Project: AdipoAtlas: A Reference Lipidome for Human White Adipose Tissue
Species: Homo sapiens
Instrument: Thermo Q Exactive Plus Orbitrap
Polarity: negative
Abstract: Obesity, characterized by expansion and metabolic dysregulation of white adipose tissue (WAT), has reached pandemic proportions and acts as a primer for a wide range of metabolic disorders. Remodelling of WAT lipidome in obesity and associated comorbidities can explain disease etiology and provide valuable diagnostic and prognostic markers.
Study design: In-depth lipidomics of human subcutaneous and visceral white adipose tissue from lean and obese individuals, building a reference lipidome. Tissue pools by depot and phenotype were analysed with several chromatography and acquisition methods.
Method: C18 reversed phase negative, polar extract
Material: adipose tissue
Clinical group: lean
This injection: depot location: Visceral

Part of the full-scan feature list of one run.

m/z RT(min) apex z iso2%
164.836 2.89 6.3e4 - -
411.078 2.89 4.3e4 - -
350.125 2.89 1.2e5 1 -
333.135 2.90 5.2e5 1 5
401.123 2.90 1.2e5 - -
288.936 2.90 6.2e4 - -
395.106 2.90 5.9e4 - -
298.156 2.90 5.5e4 - -
479.066 2.90 3.7e4 - -
437.254 2.96 2.2e5 1 -
187.861 2.96 5.4e4 - -
288.936 2.98 7.3e4 - -
260.916 3.04 3.9e4 - -
239.165 3.07 3.9e4 - -
293.139 3.08 5.9e4 - -
171.139 3.09 1.2e5 - -
206.973 3.14 1.1e6 - -
104.947 3.15 1.6e5 - -
277.181 3.19 1.8e5 1 -
239.067 3.19 8.4e4 - -
660.168 3.21 6.5e4 1 -
322.166 3.21 4.9e4 - -
592.837 3.21 4.2e4 - -
288.937 3.30 7.8e4 - -
295.174 3.31 7.5e4 - -
299.919 3.40 4.4e4 - -
501.100 3.42 5.2e4 1 -
288.936 3.43 7.2e4 - -
427.858 3.43 3.7e4 - -
204.957 3.44 3.9e4 - -
277.144 3.48 3.8e4 - -
450.926 3.53 7.6e4 - -
328.904 3.55 7.9e4 - -
394.296 3.56 7.3e4 - -
257.166 3.57 1.5e5 1 -
547.042 3.58 5.0e4 - -
433.267 3.59 7.7e4 1 -
247.170 3.60 7.1e4 - -
300.067 3.60 4.1e4 - -
393.249 3.60 4.0e4 - -
311.169 3.61 1.1e6 1 5
303.154 3.62 8.9e4 1 -
479.265 3.62 4.3e4 - -
447.143 3.62 4.1e4 - -
379.156 3.63 1.3e5 - -
415.318 3.69 3.4e4 - -
309.174 3.71 6.5e5 1 -
377.161 3.72 8.3e4 1 -
169.833 3.72 6.0e4 - -
271.228 3.72 5.0e4 - -
325.202 3.73 2.9e5 1 -
315.254 3.73 9.7e4 1 -
176.979 3.74 4.8e4 - -
172.830 3.74 3.7e4 - -
288.937 3.75 8.2e4 1 18
367.185 3.77 3.8e4 - -
206.973 3.79 1.0e6 - -
477.293 3.89 6.7e4 - -
206.973 4.01 1.0e6 - -
288.936 4.03 8.6e4 - -
521.319 4.04 4.5e4 1 -
421.188 4.06 4.3e4 - -
108.979 4.09 6.3e4 - -
354.204 4.09 6.2e4 - -
295.228 4.10 1.1e5 1 -
221.155 4.11 9.7e4 - -
353.200 4.12 3.3e5 - -
206.973 4.14 9.6e5 - -
345.168 4.22 1.2e5 1 -
512.299 4.23 4.7e4 - -
319.228 4.25 4.3e4 - -
387.156 4.28 5.5e4 - -
557.201 4.32 3.5e4 - -
421.227 4.33 9.3e5 1 -
291.160 4.33 2.2e5 1 -
397.226 4.33 2.1e5 1 -
489.214 4.33 1.2e5 1 -
206.973 4.36 9.4e5 - -
423.223 4.36 3.7e4 - -
339.218 4.36 6.2e4 - -
234.150 4.38 5.2e4 - -
326.188 4.39 1.8e5 - -
206.973 4.41 9.6e5 - -
393.172 4.43 1.3e5 - -
461.159 4.43 5.1e4 - -
325.184 4.44 1.1e6 1 5
170.833 4.47 6.7e4 - -
441.253 4.49 8.9e4 1 -
168.836 4.50 4.6e4 - -
256.955 4.52 1.7e5 - -
172.958 4.55 4.2e4 - -
361.167 4.57 1.3e5 - -
293.179 4.59 9.6e5 1 4
485.279 4.59 4.9e4 1 -
429.154 4.60 4.2e4 - -
288.937 4.61 1.0e5 - -
206.973 4.62 8.5e5 - -
538.315 4.62 9.4e4 - -
424.924 4.68 4.1e4 - -
666.060 4.74 6.2e4 - -
288.937 4.76 9.5e4 - -
288.936 4.80 8.5e4 - -
206.973 4.81 9.0e5 - -
294.953 4.81 1.4e5 - -
358.210 4.81 4.9e4 - -
357.207 4.83 1.9e5 - -
371.223 4.83 7.6e4 - -
243.196 4.84 4.2e4 - -
612.331 4.87 4.1e4 1 -
206.973 4.88 8.2e5 - -
288.936 4.88 1.0e5 - -
289.181 4.92 5.6e4 - -
132.923 4.93 3.5e4 - -
115.921 4.94 9.0e5 - -
144.904 4.94 3.4e4 - -
116.921 4.96 1.2e5 - -
136.872 4.96 6.4e4 - -
423.140 4.96 4.7e4 - -
381.198 4.96 3.5e4 - -
158.975 4.97 1.0e6 - -
242.943 4.97 9.5e5 - -
414.244 4.97 2.1e5 1 -
249.149 4.97 1.5e5 1 -
386.249 4.97 1.1e5 1 -
443.197 4.97 1.0e5 1 -
433.169 4.97 9.4e4 1 31
134.875 4.97 5.3e4 - -
511.185 4.97 4.5e4 - -
521.333 4.98 4.9e4 - -
422.327 5.00 3.4e4 - -
356.924 5.00 4.5e4 - -
100.933 5.01 5.0e5 - -
206.973 5.05 7.9e5 - -
297.243 5.07 1.0e5 - -
433.280 5.07 8.7e4 - -
588.331 5.07 2.2e5 1 8
477.307 5.07 3.4e4 - -
389.254 5.08 1.1e5 1 -
288.936 5.09 9.4e4 - -
257.176 5.10 1.5e5 1 -
345.228 5.12 1.0e5 - -
414.690 5.12 3.5e4 - -
385.140 5.13 8.9e4 - -
500.278 5.13 1.2e5 - -
206.973 5.14 8.3e5 - -
199.170 5.14 3.4e4 - -
633.322 5.17 3.8e4 - -
288.936 5.19 8.0e4 - -
564.331 5.19 1.0e6 1 5
632.318 5.19 1.3e5 - -
700.306 5.19 5.7e4 1 -
295.228 5.22 7.7e4 1 -
476.278 5.25 1.1e5 1 -
347.171 5.26 7.5e4 - -
356.924 5.26 3.4e4 - -
217.865 5.26 8.9e4 - -
264.160 5.29 3.8e5 - -
526.315 5.29 8.6e4 - -
341.196 5.30 4.1e4 - -
339.200 5.32 8.4e5 - -
407.187 5.32 1.1e5 1 -
265.164 5.32 6.2e4 - -
475.175 5.32 3.6e4 - -
309.186 5.32 7.1e4 - -
340.203 5.34 1.6e5 - -
215.868 5.34 1.4e5 - -
125.873 5.34 7.6e4 - -
288.936 5.36 9.5e4 - -
207.837 5.36 5.7e4 - -
161.936 5.36 3.4e4 - -
205.840 5.37 5.9e4 - -
127.870 5.37 4.8e4 - -
288.936 5.40 9.9e4 - -
242.943 5.41 9.1e5 - -
178.978 5.42 1.0e6 - -
271.228 5.48 7.9e4 1 -
299.259 5.51 3.7e5 1 -
367.246 5.51 4.1e4 - -
337.205 5.52 3.3e5 1 -
328.098 5.52 5.8e4 - -
405.193 5.53 4.1e4 - -
358.260 5.54 3.7e4 - -
356.924 5.55 4.6e4 - -
158.975 5.58 7.6e5 - -
206.973 5.58 6.8e5 - -
388.253 5.58 4.7e4 1 -
178.978 5.63 1.0e6 - -
362.247 5.64 1.1e5 1 -
108.979 5.64 5.5e4 - -
206.973 5.65 7.0e5 - -
178.978 5.66 1.1e6 - -
372.275 5.66 6.7e5 1 2
364.244 5.66 4.5e4 - -
356.924 5.66 4.4e4 - -
169.833 5.71 5.7e4 - -
178.978 5.72 1.1e6 - -
387.156 5.72 9.7e4 - -
416.374 5.73 9.7e5 1 3
206.973 5.73 7.5e5 - -
288.936 5.73 1.0e5 - -
